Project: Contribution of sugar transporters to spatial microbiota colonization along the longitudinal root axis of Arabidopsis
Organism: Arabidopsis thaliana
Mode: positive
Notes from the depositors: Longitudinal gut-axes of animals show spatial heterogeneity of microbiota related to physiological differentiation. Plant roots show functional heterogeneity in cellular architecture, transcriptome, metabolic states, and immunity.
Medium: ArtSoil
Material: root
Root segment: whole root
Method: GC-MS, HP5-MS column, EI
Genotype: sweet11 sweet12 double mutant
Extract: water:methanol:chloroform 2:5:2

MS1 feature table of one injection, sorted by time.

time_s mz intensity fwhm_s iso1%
1435 108.1 4.1e3 2 -
1435 158.1 4.1e3 2 -
1435 201.1 4.0e3 2 -
1435 162.1 3.5e3 2 -
1435 205.1 3.2e3 4 -
1435 354.3 2.7e3 2 -
1435 164.1 2.5e3 2 -
1435 150.0 2.4e3 4 -
1435 287.2 2.3e3 2 -
1435 139.1 2.3e3 3 -
1435 368.3 2.2e3 2 37
1435 181.0 2.2e3 3 -
1435 141.1 2.1e3 3 -
1435 172.1 1.9e3 2 -
1435 196.0 1.8e3 3 -
1435 154.0 1.4e3 13 -
1435 180.0 1.4e3 4 -
1435 339.2 1.3e3 2 -
1435 202.1 1.3e3 2 -
1435 186.0 1.3e3 2 -
1435 68.0 1.3e3 5 -
1435 225.0 1.3e3 3 -
1435 109.1 1.1e4 2 -
1435 163.1 1.1e4 3 -
1435 160.1 1.1e4 2 -
1435 275.3 1.0e4 2 26
1435 93.1 9.3e3 2 -
1435 71.1 9.2e3 3 -
1435 120.1 9.0e3 2 -
1435 213.1 8.8e3 2 -
1435 91.0 8.8e3 3 -
1435 173.1 8.0e3 2 -
1435 471.4 7.3e3 2 40
1435 67.0 6.5e3 3 -
1435 215.2 6.5e3 2 -
1435 146.1 6.5e3 2 -
1435 175.1 6.3e3 2 22
1435 155.1 6.2e3 2 -
1435 83.1 6.2e3 3 -
1435 203.1 6.1e3 2 -
1435 157.1 5.2e3 3 -
1435 134.1 4.7e3 3 -
1435 132.0 4.6e3 3 -
1435 99.1 4.2e3 2 15
1435 199.1 4.1e3 2 -
1435 229.1 3.6e3 2 -
1435 185.1 3.5e3 2 -
1435 171.1 3.5e3 2 -
1435 247.2 3.5e3 2 -
1435 214.1 3.4e3 2 -
1435 197.1 3.3e3 4 -
1435 136.1 3.1e3 3 -
1435 144.1 3.1e3 2 -
1435 110.1 3.0e3 2 -
1435 245.2 2.9e3 2 -
1435 219.1 2.6e3 3 -
1435 94.0 2.6e3 3 -
1435 169.1 2.6e3 3 -
1435 200.1 2.5e3 2 -
1435 116.0 2.4e3 3 -
1435 227.1 2.4e3 2 -
1435 101.0 2.3e3 3 -
1435 274.2 2.3e3 2 -
1435 231.1 2.3e3 3 -
1435 92.0 2.2e3 2 -
1435 288.2 2.2e3 3 -
1435 216.1 2.2e3 2 -
1435 89.0 2.1e3 4 -
1435 234.1 2.0e3 2 -
1435 233.1 2.0e3 3 -
1435 367.3 2.0e3 2 -
1435 178.0 2.0e3 4 -
1435 346.0 2.0e3 119 -
1435 395.3 1.9e3 2 -
1435 70.0 1.8e3 5 -
1435 153.0 1.7e3 3 -
1435 72.0 1.5e3 4 -
1435 345.1 1.5e3 2 -
1435 301.1 1.3e3 2 -
1435 243.1 1.3e3 4 -
1436 303.3 4.2e3 2 -
1436 115.0 4.0e3 3 -
1436 122.1 3.9e3 2 -
1436 165.0 3.8e3 3 -
1436 187.1 3.6e3 2 -
1436 259.2 3.6e3 2 24
1436 261.2 3.1e3 2 -
1436 174.1 2.9e3 2 -
1436 302.2 2.8e3 2 -
1436 273.2 2.6e3 2 -
1436 228.1 2.5e3 2 -
1436 241.1 2.3e3 2 -
1436 113.0 2.3e3 4 -
1436 235.1 2.2e3 2 -
1436 167.0 1.7e3 3 -
1436 183.1 1.7e3 4 -
1436 194.0 1.5e3 5 -
1436 289.2 1.4e3 2 -
1436 170.0 1.3e3 2 -
1436 190.1 1.2e3 3 -
